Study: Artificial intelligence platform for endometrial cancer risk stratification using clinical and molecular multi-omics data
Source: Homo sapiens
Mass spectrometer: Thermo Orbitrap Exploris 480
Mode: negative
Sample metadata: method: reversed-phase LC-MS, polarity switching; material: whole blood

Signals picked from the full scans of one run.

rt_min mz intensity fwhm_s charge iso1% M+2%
10.97 365.031 1.1e6 12 1 20 18
10.98 367.158 1.1e6 3 - - -
10.98 369.174 1.0e6 3 - - -
10.98 143.991 6.5e5 26 - - -
11.01 202.987 5.5e6 13 1 6 1
11.01 217.039 2.3e6 11 1 9 -
11.01 284.990 1.0e6 13 - - -
11.01 448.996 7.4e5 11 1 17 -
11.01 334.977 6.8e5 11 - - -
11.01 218.999 6.2e5 23 - - -
11.02 538.998 9.1e5 21 - - -
11.02 366.994 7.3e5 13 1 13 -
11.02 375.996 6.1e5 27 1 18 -
11.05 234.976 3.3e6 15 1 7 39
11.08 74.025 3.1e6 28 - - -
11.15 285.989 6.0e6 4 1 8 -
11.15 96.970 2.2e6 40 - - -
11.15 132.030 9.9e5 3 - - -
11.15 313.985 7.3e5 3 - - -
11.15 340.000 7.0e5 4 - - -
11.15 241.999 6.6e5 5 - - -
11.20 103.040 7.2e5 27 - - -
11.30 103.040 7.0e5 4 - - -
11.33 89.024 4.6e6 15 - - -
11.35 116.972 6.8e5 27 - - -
11.38 96.960 8.6e5 9 - - -
11.39 89.024 4.3e6 8 - - -
11.40 74.025 2.5e6 8 - - -
11.40 103.040 8.5e5 6 - - -
11.43 103.040 8.5e5 7 - - -
11.44 116.972 6.4e5 3 - - -
11.52 116.972 6.7e5 5 - - -
11.54 103.040 8.6e5 3 - - -
11.58 74.025 2.0e6 2 - - -
11.58 78.959 1.1e6 6 - - -
11.65 89.024 5.0e6 13 - - -
11.71 96.970 2.0e6 10 - - -
11.71 78.959 1.3e6 11 - - -
11.71 132.030 1.3e6 3 - - -
11.79 116.972 1.0e6 21 - - -
11.89 116.928 3.0e6 5 - - -
11.89 132.030 8.2e5 3 - - -
11.90 89.024 5.3e6 17 - - -
11.90 96.970 2.0e6 8 - - -
11.90 78.959 1.2e6 7 - - -
